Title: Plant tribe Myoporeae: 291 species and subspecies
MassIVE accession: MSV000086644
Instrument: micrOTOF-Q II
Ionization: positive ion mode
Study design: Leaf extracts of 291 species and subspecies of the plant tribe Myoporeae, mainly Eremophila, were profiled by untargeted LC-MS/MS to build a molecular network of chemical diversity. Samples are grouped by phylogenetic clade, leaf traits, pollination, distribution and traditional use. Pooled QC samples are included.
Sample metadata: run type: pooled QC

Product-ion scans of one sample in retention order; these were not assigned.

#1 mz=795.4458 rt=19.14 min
303.2333(100)
371.2136(29)
285.2162(21)
304.2334(18)
372.2216(8)
267.2101(8)
286.2243(7)
159.1124(6)
673.4391(6)
675.6230(5)
321.2351(5)
353.2163(5)
257.2227(5)
191.1157(5)
259.1980(5)
475.2237(5)
121.1009(5)
327.2646(4)
227.1909(4)
224.1838(4)
121.1223(4)
494.3107(4)

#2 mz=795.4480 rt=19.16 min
303.2321(100)
371.2274(22)
304.2371(22)
285.2198(21)
321.2435(7)
286.2268(7)
389.2332(6)
267.2160(6)
673.4440(5)
259.2061(5)
475.2339(5)
353.2068(5)
121.1019(4)
372.2323(3)
241.1903(3)
475.2915(3)
229.1539(3)
493.2864(3)
674.4511(3)
182.9760(3)
137.0960(3)
148.1165(3)

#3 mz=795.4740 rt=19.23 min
303.2355(100)
304.2339(21)
285.2294(13)
475.2269(10)
179.1756(9)
371.2168(9)
673.4626(7)
161.1305(7)
81.0688(6)
189.1755(6)
305.2904(6)
135.1136(6)
227.1767(5)
321.2374(5)
99.0839(5)
674.4213(5)
175.1449(5)
269.2058(5)
229.1867(5)
185.1316(4)
353.2145(4)
268.2134(4)

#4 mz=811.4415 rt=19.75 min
303.2283(100)
304.2404(21)
285.2156(17)
286.2256(6)
267.2143(6)
305.2390(6)
173.1304(5)
109.1038(5)
259.1896(5)
303.0858(5)
199.1590(5)
81.0616(4)
133.0954(4)
188.1495(4)
268.9340(4)
121.1016(4)
161.1332(3)
242.1960(3)
275.2449(3)

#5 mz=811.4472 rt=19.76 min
303.2316(100)
304.2314(22)
285.2218(16)
267.2119(8)
305.2429(5)
151.1115(5)
153.0881(4)
509.2317(4)
286.2202(4)
110.1183(3)
139.1091(3)
373.2303(3)
509.2846(3)
159.1122(3)

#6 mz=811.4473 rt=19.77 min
303.2304(100)
304.2317(29)
285.2199(13)
257.2187(9)
123.1229(8)
509.2266(6)
286.2215(5)
151.1101(4)
194.1512(4)
305.2196(4)
405.2325(4)
139.1077(4)
192.1531(4)
267.2110(4)
492.2502(4)
493.2526(4)

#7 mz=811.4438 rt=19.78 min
303.2325(100)
304.2322(28)
285.2216(13)
267.2076(7)
99.0800(7)
137.0926(7)
237.2153(5)
163.1071(5)
127.1255(5)
109.0756(5)
161.0923(5)
405.2211(4)
175.1501(4)
227.1713(4)
387.1914(4)
203.1375(4)
257.2025(4)
221.1767(4)
133.1282(3)
137.1203(3)
147.1231(3)
302.2745(3)

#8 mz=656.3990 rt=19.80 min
303.2299(100)
233.1589(66)
304.2372(23)
285.2198(22)
215.1436(21)
407.2414(20)
603.4357(18)
189.1632(14)
187.1540(12)
257.2267(12)
604.4599(11)
109.1032(11)
273.2150(11)
408.2296(10)
151.0714(10)
305.2264(8)
179.1447(8)
191.1044(8)
81.0726(8)
79.0590(7)
107.0846(7)
93.0691(7)

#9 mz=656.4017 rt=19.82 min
303.2328(100)
233.1534(69)
304.2326(23)
407.2473(20)
215.1432(18)
285.2194(18)
234.1554(12)
407.3059(11)
267.2083(10)
603.4354(9)
177.0927(8)
133.0982(8)
187.1479(8)
109.1025(7)
135.1154(6)
259.2199(6)
301.2581(6)
257.2363(5)
408.2436(5)
189.1602(5)
286.2154(5)
125.0971(4)

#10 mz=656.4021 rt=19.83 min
303.2318(100)
233.1553(61)
304.2367(24)
215.1450(21)
234.1536(18)
407.2474(15)
189.1622(15)
285.2180(14)
109.1012(11)
133.1014(10)
177.0939(9)
81.0678(9)
187.1469(9)
267.2105(9)
135.1151(8)
408.2513(7)
151.0732(7)
241.1937(6)
147.1140(5)
191.1116(5)
603.4382(5)
109.0703(5)

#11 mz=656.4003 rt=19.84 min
303.2316(100)
233.1527(69)
304.2345(26)
407.2440(23)
215.1407(20)
234.1544(13)
285.2196(12)
151.0738(11)
95.0864(9)
267.2036(8)
133.1002(8)
191.1063(7)
187.1466(7)
408.2356(7)
286.2237(6)
189.1628(5)
135.1193(5)
105.0678(5)
216.1476(5)
535.3894(4)
139.0798(4)
191.1419(4)

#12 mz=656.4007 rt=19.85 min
303.2326(100)
233.1531(67)
304.2319(24)
407.2412(22)
215.1410(19)
285.2245(19)
177.0890(11)
109.1011(9)
234.1588(9)
267.2141(8)
187.1494(8)
133.0999(8)
189.1642(7)
135.1178(7)
216.1491(6)
159.0826(5)
408.2413(5)
286.2319(5)
95.0846(5)
145.1017(5)
257.2268(5)
151.0774(4)
